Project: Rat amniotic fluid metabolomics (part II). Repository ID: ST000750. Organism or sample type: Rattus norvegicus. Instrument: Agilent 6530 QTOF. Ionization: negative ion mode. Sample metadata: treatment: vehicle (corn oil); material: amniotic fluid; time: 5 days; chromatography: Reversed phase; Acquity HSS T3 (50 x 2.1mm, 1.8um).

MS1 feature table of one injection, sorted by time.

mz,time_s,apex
232.916,697,1.7e3
219.847,698,9.7e2
152.979,698,1.2e3
232.916,703,1.6e3
159.103,704,3.4e3
256.955,704,1.0e3
130.956,705,1.5e3
300.903,705,1.2e3
378.916,706,1.2e3
248.960,710,2.0e3
359.125,714,3.0e3
347.151,716,3.3e3
255.822,716,1.0e3
347.149,716,3.1e3
205.839,717,1.2e3
239.903,719,9.9e2
136.863,724,1.0e3
230.956,725,1.1e3
256.954,726,1.0e3
207.836,727,1.3e3
265.850,727,1.0e3
331.129,730,1.0e3
219.846,732,1.0e3
378.918,733,1.2e3
130.954,734,1.8e3
145.930,734,1.1e3
514.231,735,9.9e2
219.846,736,1.1e3
265.852,736,1.1e3
215.868,737,1.0e3
214.145,737,1.2e3
265.851,740,1.1e3
161.045,742,1.0e3
197.021,742,9.8e2
239.901,743,9.9e2
230.955,744,1.0e3
207.835,745,1.1e3
372.901,746,1.1e3
316.946,746,1.0e3
235.925,749,1.5e3
178.974,762,2.1e3
300.903,762,1.3e3
304.914,762,2.1e3
429.196,764,9.9e2
378.917,764,1.5e3
173.118,768,2.4e3
238.931,768,1.0e3
230.955,769,1.1e3
248.961,770,1.9e3
265.852,770,1.3e3
215.869,773,1.1e3
267.847,777,1.1e3
235.927,778,1.2e3
239.903,779,1.2e3
256.955,779,1.1e3
331.155,780,1.5e3
201.113,780,9.8e2
175.959,781,1.3e3
269.046,782,3.7e3
269.175,784,1.0e3
235.925,785,1.3e3
215.867,785,1.0e3
113.989,788,1.1e3
265.851,788,1.3e3
255.822,788,1.1e3
209.116,790,1.1e3
211.133,791,1.2e3
221.844,792,1.2e3
225.062,793,1.2e3
224.062,796,1.8e3
256.951,796,1.0e3
235.924,797,1.2e3
207.837,798,1.8e3
190.934,798,1.9e3
248.961,800,1.7e3
269.175,800,1.6e3
223.097,801,3.6e3
146.937,802,1.2e3
224.066,802,1.8e3
110.976,803,1.4e3
257.819,804,1.1e3
239.903,805,1.2e3
267.849,805,9.7e2
178.971,805,1.7e3
190.928,809,2.0e3
178.974,811,1.6e3
345.144,811,1.0e3
221.842,811,9.8e2
185.118,813,1.1e3
372.904,815,1.0e3
235.925,817,1.4e3
230.955,817,1.2e3
256.955,817,1.1e3
219.847,818,1.4e3
265.851,820,1.5e3
224.062,826,2.4e3
221.843,829,9.9e2
300.902,831,1.2e3
146.937,832,1.3e3
144.924,833,1.4e3
219.847,836,1.4e3
267.848,837,1.2e3
178.974,839,1.7e3
381.123,839,1.2e3
238.931,840,9.7e2
389.216,841,1.1e3
225.064,841,1.1e3
221.844,842,9.7e2
145.930,843,1.3e3
255.822,844,1.6e3
313.121,844,1.3e3
146.941,846,9.8e2
207.931,846,1.8e3
233.081,847,9.9e2
221.842,847,1.1e3
146.938,848,1.1e3
219.848,848,1.0e3
228.159,852,1.3e3
251.128,852,1.3e3
130.949,853,3.2e3
267.031,854,1.9e3
238.930,855,9.8e2
205.840,855,1.8e3
173.118,858,1.1e3
187.133,858,9.6e2
215.869,862,1.4e3
235.925,863,1.5e3
238.078,865,1.1e3
347.187,866,1.8e3
219.847,867,1.7e3
313.120,869,1.3e3
280.169,869,1.9e3
146.937,870,1.1e3
258.171,870,1.2e3
378.918,870,1.1e3
221.843,870,1.0e3
248.962,871,1.6e3
329.191,872,1.7e3
500.044,872,1.0e3
293.139,872,3.8e3
115.040,873,1.3e3
294.141,873,1.1e3
173.927,873,1.1e3
170.870,873,1.1e3
163.897,875,1.1e3
207.836,876,1.6e3
225.149,878,2.9e3
225.064,878,1.1e3
134.867,880,2.1e3
265.851,881,1.5e3
413.198,882,2.1e3
251.094,882,1.2e3
178.971,887,1.6e3
225.063,887,9.7e2
310.931,890,2.4e3
178.975,892,1.7e3
336.204,893,9.8e2
134.867,893,2.0e3
190.930,893,1.4e3
238.078,894,1.2e3
134.865,895,1.7e3
254.149,895,1.5e3
215.128,896,1.7e3
134.890,896,1.1e3
957.969,899,9.9e2
215.869,900,1.5e3
982.991,900,1.0e3
178.971,902,1.6e3
345.170,903,4.8e3
225.066,904,1.2e3
357.094,905,1.3e3
289.105,906,2.4e3
309.171,906,1.1e3
178.975,906,1.6e3
187.133,907,1.5e3
134.867,908,2.0e3
381.183,908,1.3e3
134.890,908,1.1e3
178.976,913,1.4e3
233.861,914,9.7e2
178.973,916,1.7e3
199.133,917,1.5e3
238.078,918,1.3e3
207.932,919,1.8e3
345.132,920,2.1e3
207.102,920,1.3e3
225.063,920,1.0e3
251.095,921,4.6e3
323.148,921,2.7e3
134.868,921,2.0e3
146.936,923,1.3e3
219.847,924,1.5e3
134.890,924,1.1e3
217.865,925,9.8e2
238.077,925,1.5e3
178.971,925,1.4e3
230.955,926,1.2e3
175.959,926,1.2e3
249.148,926,1.1e3
257.819,927,1.5e3
